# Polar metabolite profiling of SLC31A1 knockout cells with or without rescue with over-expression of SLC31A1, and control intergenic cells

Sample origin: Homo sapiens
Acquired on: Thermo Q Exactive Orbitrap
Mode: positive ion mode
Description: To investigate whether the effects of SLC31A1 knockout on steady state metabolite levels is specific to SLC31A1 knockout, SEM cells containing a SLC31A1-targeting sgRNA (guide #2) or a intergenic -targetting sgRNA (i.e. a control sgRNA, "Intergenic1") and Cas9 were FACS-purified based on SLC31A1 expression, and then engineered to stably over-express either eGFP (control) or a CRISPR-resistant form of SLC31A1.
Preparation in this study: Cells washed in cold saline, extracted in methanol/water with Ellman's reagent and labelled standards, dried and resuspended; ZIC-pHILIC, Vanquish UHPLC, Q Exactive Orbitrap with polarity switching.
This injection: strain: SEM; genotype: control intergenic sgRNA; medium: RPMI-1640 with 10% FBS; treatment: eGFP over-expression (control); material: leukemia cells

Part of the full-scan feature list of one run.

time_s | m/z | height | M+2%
5 | 140.118 | 7.9e5 | -
5 | 152.118 | 7.2e5 | -
5 | 155.129 | 5.0e5 | -
5 | 194.140 | 4.9e5 | -
5 | 188.024 | 4.3e5 | -
5 | 169.145 | 4.0e5 | -
7 | 100.087 | 2.8e5 | -
8 | 179.093 | 2.0e6 | -
8 | 193.108 | 2.0e6 | -
8 | 155.093 | 1.8e6 | -
8 | 169.108 | 1.5e6 | -
8 | 181.108 | 1.5e6 | -
8 | 220.119 | 1.5e6 | -
8 | 168.113 | 1.3e6 | -
8 | 170.092 | 1.3e6 | -
8 | 123.066 | 1.2e6 | -
8 | 117.066 | 1.1e6 | -
8 | 232.119 | 1.1e6 | -
8 | 176.093 | 1.1e6 | -
8 | 165.077 | 1.1e6 | -
8 | 141.077 | 1.0e6 | -
8 | 144.113 | 1.0e6 | -
8 | 194.104 | 1.0e6 | -
8 | 205.108 | 9.9e5 | -
8 | 188.093 | 9.8e5 | -
8 | 156.077 | 9.8e5 | -
8 | 208.119 | 9.6e5 | -
8 | 206.104 | 9.6e5 | -
8 | 116.082 | 9.0e5 | -
8 | 217.119 | 8.8e5 | -
8 | 233.915 | 8.7e5 | -
8 | 164.082 | 8.3e5 | -
8 | 102.066 | 8.3e5 | -
8 | 216.124 | 8.2e5 | -
8 | 218.104 | 8.0e5 | -
8 | 184.108 | 7.7e5 | -
8 | 183.124 | 7.4e5 | -
8 | 235.913 | 7.3e5 | -
8 | 195.124 | 7.2e5 | -
8 | 153.077 | 7.2e5 | -
8 | 113.082 | 7.1e5 | -
8 | 197.103 | 7.0e5 | -
8 | 234.135 | 7.0e5 | -
8 | 74.079 | 6.8e5 | -
8 | 131.081 | 6.6e5 | -
8 | 182.092 | 6.4e5 | -
8 | 209.103 | 6.4e5 | -
8 | 211.119 | 6.3e5 | -
8 | 158.092 | 5.8e5 | -
8 | 177.077 | 5.8e5 | -
8 | 259.130 | 5.7e5 | -
8 | 229.119 | 5.6e5 | -
8 | 243.135 | 5.5e5 | -
8 | 246.135 | 5.4e5 | -
8 | 223.119 | 5.3e5 | -
8 | 219.124 | 5.3e5 | -
8 | 231.135 | 5.2e5 | -
8 | 241.119 | 5.1e5 | -
8 | 233.114 | 4.9e5 | -
8 | 245.114 | 4.9e5 | -
8 | 195.088 | 4.6e5 | -
8 | 244.119 | 4.5e5 | -
8 | 172.108 | 4.5e5 | -
8 | 273.146 | 4.4e5 | -
8 | 196.108 | 4.4e5 | -
8 | 203.093 | 4.1e5 | -
8 | 204.088 | 4.0e5 | -
8 | 219.099 | 4.0e5 | -
8 | 203.104 | 3.8e5 | -
8 | 230.104 | 3.8e5 | -
8 | 235.130 | 3.8e5 | -
8 | 271.130 | 3.7e5 | -
8 | 219.135 | 3.7e5 | -
8 | 221.103 | 3.7e5 | -
8 | 99.066 | 3.4e5 | -
8 | 209.140 | 3.3e5 | -
8 | 248.150 | 3.2e5 | -
8 | 180.088 | 3.2e5 | -
8 | 235.119 | 3.2e5 | -
8 | 262.130 | 3.2e5 | -
8 | 185.103 | 3.2e5 | -
8 | 103.955 | 3.1e5 | -
8 | 300.157 | 3.0e5 | -
8 | 225.134 | 2.8e5 | -
8 | 277.141 | 2.8e5 | -
8 | 258.135 | 2.8e5 | -
8 | 312.157 | 2.7e5 | -
8 | 264.145 | 2.4e5 | -
8 | 274.141 | 2.2e5 | -
8 | 272.125 | 2.1e5 | -
8 | 210.099 | 1.9e5 | -
8 | 233.140 | 1.7e5 | -
8 | 216.088 | 1.6e5 | -
8 | 260.114 | 1.5e5 | -
8 | 237.911 | 1.5e5 | -
25 | 194.117 | 3.8e5 | -
25 | 76.039 | 3.2e5 | -
29 | 86.084 | 6.8e5 | -
29 | 284.070 | 1.7e5 | -
31 | 153.113 | 2.0e6 | -
